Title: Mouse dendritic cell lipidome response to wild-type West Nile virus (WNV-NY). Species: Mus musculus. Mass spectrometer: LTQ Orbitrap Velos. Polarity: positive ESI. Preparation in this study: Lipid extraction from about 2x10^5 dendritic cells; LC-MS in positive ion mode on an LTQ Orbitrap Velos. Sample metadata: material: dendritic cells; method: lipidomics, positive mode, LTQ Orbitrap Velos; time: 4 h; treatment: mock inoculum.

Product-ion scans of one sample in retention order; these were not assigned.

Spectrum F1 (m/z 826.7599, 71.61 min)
184.0848:30 357.2917:14 413.4252:9 451.5401:41 469.3214:9 479.5598:9 507.6158:22 509.6222:12 539.6071:10 552.5251:30 553.5631:47 562.7385:12 575.5093:16 581.5885:13 651.7112:15 663.7733:15 721.7340:21 791.0255:11 791.9058:15 807.9935:25 808.8805:100 809.8242:85

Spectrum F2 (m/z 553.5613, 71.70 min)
281.3253:2 325.3004:5 441.2203:3 463.5249:8 465.2947:2 480.2995:2 481.5241:44 493.5152:5 497.3980:5 511.4625:3 535.5700:100 536.4587:12

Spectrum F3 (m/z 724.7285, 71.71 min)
255.2038:12 269.2245:5 283.1871:21 297.1901:10 311.2952:17 325.2844:75 339.3911:6 353.3620:7 364.2012:7 423.4606:11 437.4910:5 440.4085:100 465.5625:9 468.5244:6 479.5058:38 493.5199:10 507.5373:32 521.5974:6 535.6386:4 688.7593:6 706.7706:49 707.6954:29

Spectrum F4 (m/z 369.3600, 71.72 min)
135.0924:56 147.0539:40 149.0936:36 161.0832:65 175.0883:35 179.1249:15 189.1353:43 203.1373:46 205.1323:17 215.1343:47 217.1503:26 219.1834:25 229.1817:39 233.1933:67 243.1575:100 247.2189:25 257.1818:58 259.2061:65 273.2527:44 285.3131:22 287.2353:57 313.3249:25

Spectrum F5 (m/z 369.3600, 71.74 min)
135.0722:46 147.0784:46 149.1077:27 161.0909:54 175.1275:31 179.1945:15 189.1561:35 203.1517:47 205.1479:18 215.1927:36 217.1587:24 219.2367:23 229.1955:30 233.2253:61 243.1798:100 247.2283:24 257.1999:56 259.2111:61 273.2302:48 287.2419:73 313.2702:19 351.3609:18

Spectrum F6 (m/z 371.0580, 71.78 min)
161.1440:3 195.0154:21 237.1649:3 259.1978:4 269.0826:3 287.1202:2 288.2766:2 295.0081:13 299.2800:4 311.0214:8 329.0266:100 353.1370:20 355.1005:16

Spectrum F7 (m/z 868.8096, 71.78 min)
98.9960:4 174.8520:4 184.0750:100 205.1205:4 290.9300:5 423.4240:6 451.4548:9 479.4908:6 520.5954:4 626.7053:5

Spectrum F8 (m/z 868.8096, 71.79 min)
427.3733:50 437.5216:25 441.3753:32 451.4700:100 455.4017:82 465.5480:27 479.5626:86 483.4929:40 507.5163:25 665.7377:32 679.6454:25 693.6937:49 707.6855:61 721.7378:42 735.8799:34 749.7285:27 763.7809:30 777.8005:31 791.7489:61 805.9546:23 851.0599:65 851.8993:63

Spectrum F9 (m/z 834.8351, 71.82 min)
325.3603:17 353.3958:25 354.4020:20 396.4691:17 410.4480:15 423.5038:48 424.4060:48 437.4872:16 438.4609:19 451.5514:28 452.5060:33 465.5454:18 480.5322:13 535.5934:36 549.5670:15 563.6520:35 762.9178:15 776.7507:21 799.8093:24 816.8904:34 817.8450:100 834.8241:70

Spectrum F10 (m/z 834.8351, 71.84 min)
325.2923:23 354.3272:16 355.1756:16 367.4282:11 381.4672:12 396.4676:15 423.4096:54 424.4438:54 437.4686:28 438.4597:18 451.5333:39 452.4522:41 466.4257:11 535.5183:21 549.5914:17 561.5479:14 563.6012:38 762.8014:16 776.6743:25 799.6207:17 816.8063:34 817.8210:100

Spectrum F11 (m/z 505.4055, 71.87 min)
95.0861:65 97.1021:100 108.0453:54 109.1023:78 111.1180:78 123.1178:67 125.1348:33 135.1181:47 153.0330:29 187.1813:27 191.9318:26 260.9810:26 265.0543:32 400.7554:28 479.4681:34

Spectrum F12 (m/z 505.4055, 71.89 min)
111.1349:4 209.2126:5 217.2760:6 221.2215:6 227.1665:16 233.2447:5 235.1956:12 237.1988:5 253.1345:12 255.3015:10 263.2352:8 277.3373:6 281.1964:12 421.3469:5 433.4456:11 435.5001:4 445.5057:9 451.4608:6 469.5710:7 478.0793:4 487.4990:100 488.4430:88

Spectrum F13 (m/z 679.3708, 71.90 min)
167.1187:17 185.1225:18 213.1736:24 242.2727:13 419.5003:9 423.4688:25 425.6582:12 451.4438:11 471.3958:8 479.4006:11 547.4229:14 567.5495:10 604.7354:21 605.7322:18 606.7024:35 607.6309:24 623.5859:11 643.6315:27 651.2699:14 660.7973:38 661.6685:100 662.5626:69

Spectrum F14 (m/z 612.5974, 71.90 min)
137.1329:3 221.0857:5 239.0975:4 253.3166:2 285.0117:5 287.0116:4 292.2656:15 299.0625:4 301.0632:3 311.2963:4 321.2908:6 344.9734:2 355.0724:13 356.0741:7 357.0715:19 444.1856:7 499.2448:24 500.2478:100 554.4981:4 556.3107:28 583.5255:5 612.5949:20

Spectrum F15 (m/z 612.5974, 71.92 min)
227.1590:9 255.2247:13 269.2447:11 283.2387:13 297.2876:19 311.2885:19 325.3316:15 339.3221:21 353.3419:22 355.0819:11 357.1069:20 367.3456:23 381.3939:15 395.4041:22 409.4156:12 423.4581:21 500.2377:9 555.4769:18 556.3686:100 583.5673:27 594.7456:13 595.5795:19

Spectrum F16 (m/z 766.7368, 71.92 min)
96.9462:13 100.9123:14 133.0869:23 152.0410:15 154.8194:18 156.1408:22 166.0880:100 172.0782:16 184.0752:89 200.1553:17 337.8771:16 350.3788:19 355.1063:16 365.9416:16 446.1331:15 454.1157:18 504.1718:15

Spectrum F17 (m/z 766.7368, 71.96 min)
283.2775:28 297.3067:16 311.3338:42 325.3701:13 339.3273:29 353.3054:17 367.3419:21 381.4012:19 395.3444:13 409.4234:13 437.4894:27 451.5097:27 465.5460:45 479.5148:22 493.4413:79 495.4880:17 507.5631:28 521.5280:56 549.6346:17 625.6041:15 748.8857:53 749.7454:100

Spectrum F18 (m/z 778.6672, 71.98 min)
507.5229:4 731.6228:5 743.0426:10 743.7059:100 760.7979:19 761.7828:43

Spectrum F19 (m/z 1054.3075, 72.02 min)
149.0463:68 167.0573:29 179.9819:5 221.0865:63 225.0449:48 239.0970:52 281.0539:41 285.0125:33 299.0647:84 341.0212:23 344.9796:15 355.0733:100 359.0320:72 384.0260:4 400.9875:12 415.0414:31 418.9996:11 429.0913:10 508.1174:5 770.5692:5 906.7474:5 975.2927:5

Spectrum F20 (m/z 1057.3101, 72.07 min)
266.9974:34 281.0211:53 282.0935:20 282.9561:23 340.9581:16 355.0613:100 356.1488:64 357.1296:82 358.0811:25 429.1724:38 430.1710:38 431.1069:33 432.2267:13 504.1967:33 505.1447:35 506.1043:21 805.0057:13 805.6842:25 845.7672:16 1020.9995:14 1039.2047:52 1040.1472:22

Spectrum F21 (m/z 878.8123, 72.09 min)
367.4487:9 395.4401:19 409.4740:18 423.5118:29 437.4237:46 451.4737:59 465.5099:59 479.5034:63 493.5739:44 507.5463:30 521.5791:30 535.5790:15 549.6207:13 551.6642:14 563.7247:10 577.5856:100 578.5935:14 579.6101:91 605.6311:73 843.8231:6 860.7028:16 861.8577:51

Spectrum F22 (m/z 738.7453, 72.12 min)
255.2970:11 269.2520:48 283.3259:17 297.2870:50 311.2877:27 339.3647:13 353.3320:17 423.4745:22 437.4624:13 451.5275:51 465.5021:26 467.5254:6 479.5712:99 495.5975:5 507.5697:100 521.5806:27 535.7490:24 549.5630:7 703.0558:4 719.9559:8 720.8947:66 721.7163:74

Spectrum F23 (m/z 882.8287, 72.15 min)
423.4299:35 441.3777:62 451.4797:100 455.4444:34 469.3444:70 479.4996:90 497.4318:30 507.5957:34 581.6054:19 665.7490:19 679.7427:23 693.7782:20 707.6775:64 721.7711:38 735.7434:26 749.7841:24 763.8391:21 777.8363:44 791.6866:25 805.8668:60 865.2169:36 865.8798:37

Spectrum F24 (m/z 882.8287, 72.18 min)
423.4637:20 441.4135:48 451.4881:82 455.4259:19 465.5634:28 469.3964:56 479.5122:100 497.4898:27 507.6669:16 665.7010:29 679.8024:16 693.7474:19 707.6892:23 721.6531:31 735.7721:31 749.7893:23 763.7935:32 777.8514:20 791.8572:13 805.8289:36 864.9138:48 865.8805:36

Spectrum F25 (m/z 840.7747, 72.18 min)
109.1023:2 184.0750:23 522.2675:6 523.2643:14 551.2968:5 762.5185:3 763.5147:36 774.5484:7 775.5499:100 781.5245:5 784.6354:3

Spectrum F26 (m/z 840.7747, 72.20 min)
451.5225:4 507.6510:4 521.6855:2 567.6277:2 635.6697:2 762.7592:3 763.5964:51 764.4735:3 775.6195:5 784.5555:5 792.6923:6 793.6373:100 794.7101:6 805.6875:7 822.0286:4 822.9552:14 823.8593:14

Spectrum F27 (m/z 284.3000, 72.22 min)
128.1373:3 135.1324:2 163.1900:2 164.1911:3 172.1609:2 200.2409:4 248.3091:20 249.2802:46 266.2665:47 267.2795:100

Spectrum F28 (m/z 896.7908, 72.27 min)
427.4670:17 437.4819:22 451.4795:72 479.5769:13 483.3438:47 497.5292:15 511.4868:36 549.7440:17 551.6401:14 597.6819:14 599.7037:18 693.7765:19 707.5741:22 721.8030:20 735.8324:16 749.8491:20 791.9500:21 819.8835:29 833.9584:19 836.6211:12 879.0723:72 879.8981:100

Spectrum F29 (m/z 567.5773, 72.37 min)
281.3127:30 282.2835:44 283.3047:28 284.3175:6 299.3081:10 301.2762:17 309.3015:24 310.2925:59 311.3582:35 312.3145:6 327.2724:7 328.3613:19 329.3106:10 381.3012:3 477.5637:3 495.4921:32 507.3344:4 509.5778:2 510.2985:4 511.2632:11 549.5430:100 550.6547:39

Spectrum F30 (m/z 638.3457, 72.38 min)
337.0264:4 338.0306:2 393.0903:10 394.0933:6 470.1241:2 525.1851:9 526.1884:27 581.2476:15 582.2516:100

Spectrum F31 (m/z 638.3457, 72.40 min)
526.2648:4 581.2579:19 582.2646:100 583.2141:2 619.6879:3 620.7983:5 621.4624:10

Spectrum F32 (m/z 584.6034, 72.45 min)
171.1967:8 219.1710:29 220.1673:19 289.9539:6 292.2855:9 304.3072:7 416.4669:6 440.4835:7 467.5249:6 476.5199:14 504.4408:6 512.7446:12 516.5430:9 521.2563:8 524.3340:11 526.5075:10 528.3663:13 540.9844:13 552.4511:6 566.6070:100 567.5155:92 568.5382:19

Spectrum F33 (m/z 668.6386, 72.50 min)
227.1498:13 255.2406:18 311.2675:24 339.3461:10 369.3818:24 423.4523:24 427.2982:13 451.5223:31 479.5703:35 493.6603:11 507.6799:29 521.6136:18 535.6005:16 612.7190:18 622.4187:20 623.3986:93 632.8903:9 633.6946:9 636.5513:11 639.5582:18 650.5121:82 651.6633:100

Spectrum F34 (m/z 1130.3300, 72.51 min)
249.0767:8 251.0296:8 267.0804:13 281.0245:34 282.0729:15 283.0800:8 325.0087:7 326.9235:10 341.0120:37 342.0028:20 343.0773:16 355.0639:100 356.0681:47 357.0989:37 429.1119:84 430.1319:47 431.1183:60 503.0869:28 504.2338:19 505.1594:23 651.1105:8 1112.5511:10

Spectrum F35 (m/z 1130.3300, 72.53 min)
248.9035:6 250.9095:8 266.9623:20 281.0328:38 282.0010:17 283.0511:12 324.9952:11 327.0815:9 340.9521:42 341.9880:22 343.0308:19 355.0595:100 356.0764:56 357.0704:43 429.0327:99 430.0742:62 431.0565:61 503.1291:30 504.1105:17 505.0789:17 578.2713:7 1113.0967:21

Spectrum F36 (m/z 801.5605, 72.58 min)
93.9779:2 184.0752:100 218.1647:2 219.1765:61 329.7345:2 417.3300:2 467.3620:2 521.9554:2 532.8420:2 611.6198:2 732.6319:2 757.1458:2 761.9218:2 772.6506:2

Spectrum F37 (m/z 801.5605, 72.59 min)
184.0914:7 203.0768:6 219.1621:100 560.2397:4 728.3136:8 765.9286:2 783.0765:7 784.3094:36

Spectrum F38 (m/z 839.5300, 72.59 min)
95.0867:5 156.1399:6 184.0749:22 224.2076:4 297.0139:4 299.0266:5 340.0086:4 357.0023:4 402.1528:4 441.8003:4 486.1271:4 518.6862:4 521.2688:6 522.2712:13 549.3026:7 550.2981:7 633.2509:5 761.5130:7 762.5155:31 773.5470:18 774.5505:100 780.5288:6

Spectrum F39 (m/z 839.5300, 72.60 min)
340.0517:3 445.5286:8 446.5356:9 447.5383:11 463.5211:18 464.5562:17 465.5220:15 551.6768:3 565.5275:5 761.5734:37 762.6039:62 773.6265:4 774.7306:7 791.6093:58 792.6486:100 793.7107:2 803.8082:2 820.9464:8 821.8201:11 822.6670:8

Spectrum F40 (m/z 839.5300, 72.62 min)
340.0936:4 445.5390:12 463.5184:19 464.5302:17 465.5558:15 551.6305:3 565.6729:4 761.6423:36 762.6079:60 773.7489:5 774.6392:7 791.6438:50 792.6661:100 803.8346:3 804.7173:2 820.8905:5 821.8203:12 822.7379:7

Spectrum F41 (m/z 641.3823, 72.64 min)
95.0862:74 123.1192:74 126.9669:49 159.1366:43 232.0645:47 283.2658:100 390.7732:45 494.3933:56 530.3145:56 586.2617:42

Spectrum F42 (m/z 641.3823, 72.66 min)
194.9825:57 227.1430:11 241.2461:12 255.2237:23 267.2305:17 283.2192:30 326.4024:15 340.3721:12 353.3286:13 354.4253:13 368.3828:20 382.4673:13 396.4026:14 452.4976:31 536.6694:13 581.4890:13 585.3479:14 591.7514:17 605.7253:20 622.6367:44 623.5806:100 624.4637:78

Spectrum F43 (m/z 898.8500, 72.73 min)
90.9480:78 265.9959:82 268.2467:87 350.3946:81 401.4518:89 433.7348:80 574.5190:82 637.2091:91 702.2712:94 789.9717:82 810.9794:100 880.8956:98

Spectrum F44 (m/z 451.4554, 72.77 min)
181.2179:2 359.4314:5 377.4064:13 379.3976:17 391.2951:4 395.2941:2 397.4609:100 433.5220:8

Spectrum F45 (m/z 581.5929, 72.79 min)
102.0475:2 125.1307:3 143.8852:3 147.1186:5 239.0494:6 259.9104:3 297.0638:3 337.0268:32 393.0907:57 413.0423:3 469.1223:20 496.2452:3 525.1848:100 526.1919:7 552.6997:3 567.4153:3

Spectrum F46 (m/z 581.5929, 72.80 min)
469.2631:2 509.5438:8 525.2195:100 526.2433:22 563.6367:27 564.7158:6

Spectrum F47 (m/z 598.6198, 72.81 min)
178.1382:3 219.1600:6 237.1310:3 452.1272:4 465.5127:3 473.4014:3 499.5033:3 501.3408:3 507.6832:4 521.6509:11 535.5140:5 538.4750:8 541.5366:7 542.3099:6 543.2007:5 562.7181:3 563.5700:4 570.3640:2 580.8447:31 581.6037:46 589.6312:3 598.6246:100

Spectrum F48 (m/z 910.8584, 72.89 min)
241.2265:14 441.3872:17 451.5320:61 469.4359:76 483.6555:27 493.5863:17 497.4240:42 679.7716:15 693.6498:18 707.8120:24 721.7825:24 735.8284:14 749.7119:30 791.8999:15 805.8342:27 831.5227:16 834.0309:25 847.9448:52 863.7141:26 874.9602:14 893.0333:100 893.9088:45

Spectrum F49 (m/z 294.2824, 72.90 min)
109.1266:10 135.1387:9 147.1872:8 149.1591:11 161.2110:12 165.1394:9 168.2079:13 170.2180:9 181.1553:7 189.2437:5 196.2227:24 203.1079:17 210.2302:27 219.2396:8 221.2464:9 224.2641:9 234.2870:8 238.2439:7 252.2193:7 263.3101:18 265.2468:53 277.3162:100

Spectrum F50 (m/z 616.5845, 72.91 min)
265.2558:3 277.2550:8 282.2806:3 292.2655:3 294.2820:100 323.3092:13 352.3967:4 558.5300:84 587.5563:34 616.5853:39

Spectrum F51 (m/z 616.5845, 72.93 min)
294.3200:5 323.3305:15 352.3697:2 558.5679:10 575.5664:3 587.5972:100 588.6075:6 598.5671:4 599.6433:4

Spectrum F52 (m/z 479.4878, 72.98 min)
111.1355:6 125.0721:4 139.0904:3 237.2553:3 255.2454:3 387.3659:5 389.4114:9 405.4098:18 407.4330:19 425.4860:100 461.4198:10

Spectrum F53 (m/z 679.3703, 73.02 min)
184.0835:14 295.1985:11 368.2293:13 394.3557:13 395.3741:30 409.3021:10 423.3655:37 451.5417:18 479.5682:14 493.5077:16 511.5172:12 580.6896:13 623.4755:13 629.7026:16 633.3198:15 637.5304:12 643.4156:26 651.3906:12 660.6907:32 661.6527:80 662.5641:100 670.6307:14

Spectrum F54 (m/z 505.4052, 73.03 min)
125.0826:3 227.2740:3 235.2244:4 253.0191:11 277.3145:4 281.1982:4 283.1619:4 299.2632:3 323.2591:3 351.3217:4 367.3944:4 417.3258:4 433.4918:14 445.5307:4 447.6858:3 450.2037:7 469.5405:5 474.2895:4 476.5588:6 486.7099:5 487.5779:87 488.3929:100

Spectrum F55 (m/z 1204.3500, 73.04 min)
265.0219:8 266.9818:11 280.9975:73 282.0485:12 283.0815:15 324.9505:9 326.0649:10 326.9142:11 341.0159:34 342.0670:17 343.1169:15 355.0321:71 356.0643:23 357.1387:27 429.0457:100 430.0675:39 431.0840:31 503.1501:30 504.1729:21 505.1686:20 1186.3163:12 1187.2661:9

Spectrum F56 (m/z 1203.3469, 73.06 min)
265.1827:6 267.0428:8 281.0309:30 282.0454:9 325.0968:10 326.2108:6 327.0285:5 341.0213:46 342.0349:16 355.0820:66 356.1337:30 369.4043:6 415.2563:5 429.0982:100 430.1392:48 451.4938:5 503.2430:42 504.1789:16 1121.3484:6 1168.2291:5 1185.5944:9 1186.3436:8

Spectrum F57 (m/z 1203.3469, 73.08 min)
250.9856:10 266.9666:11 281.0761:51 282.1231:33 325.0765:12 341.1031:42 342.0786:17 355.1270:94 356.1161:41 416.1320:10 429.0939:100 430.1120:46 503.2039:39 504.1988:42 761.3167:9 775.8706:10 1167.5078:9 1168.2572:13 1172.9121:12 1173.9534:11 1185.1238:19 1186.3112:15

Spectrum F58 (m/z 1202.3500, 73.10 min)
265.0090:4 267.0356:6 281.0255:42 295.1658:6 325.1146:9 326.9922:6 341.0770:43 355.0511:45 356.0422:5 429.1109:100 503.1000:40 577.3885:5 946.5789:5 947.6089:4 1149.0519:4 1166.1295:6 1167.1790:4 1168.2635:4 1171.8519:15 1172.8092:7 1184.0508:9 1185.2148:11

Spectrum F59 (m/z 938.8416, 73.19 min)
353.4076:23 451.5057:100 479.5531:24 525.5991:100 539.5624:35 553.6282:61 567.5623:27 679.5031:30 686.5185:62 693.7998:26 707.8115:23 721.8892:37 735.6910:45 749.7170:52 763.7966:27 777.8370:50 791.8285:59 833.8999:39 876.0110:31 920.4406:23 921.2480:86 922.0378:22

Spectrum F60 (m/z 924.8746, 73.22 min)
451.5292:18 455.4643:22 479.5746:52 483.4819:23 507.5821:31 511.4117:31 577.5802:33 579.5392:17 625.6831:15 651.6769:14 693.6595:18 707.7103:24 721.8950:19 735.8231:16 749.7856:19 763.7617:23 777.7974:14 791.8815:18 805.8369:16 819.8638:16 906.9662:77 907.9645:100

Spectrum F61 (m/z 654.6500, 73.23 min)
241.1569:28 255.1783:15 269.1876:49 283.3259:26 297.2973:49 311.2714:38 325.3034:40 339.3115:42 353.3464:50 367.3649:48 381.3457:36 395.4026:72 409.4471:35 423.4364:100 437.4774:24 451.4615:62 465.5075:9 479.4928:26 493.5517:6 507.5812:12 636.7750:24 637.4216:99

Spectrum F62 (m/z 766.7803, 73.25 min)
269.1413:10 297.2400:23 311.3125:13 325.2945:36 339.3153:15 353.3578:35 367.4007:12 381.3878:31 395.3475:18 409.3852:13 423.4312:28 437.4328:16 451.4560:71 465.5096:21 479.5165:79 493.5098:25 495.4054:11 507.5828:49 521.5574:18 535.6569:19 748.8268:100 749.7183:29

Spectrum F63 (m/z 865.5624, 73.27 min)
291.3112:3 340.0631:13 347.4309:2 389.3229:2 473.5029:69 490.6834:6 491.5811:100 492.4820:3 579.5054:8 599.5853:2 655.4595:3 809.6112:3 847.8850:11 848.6637:7
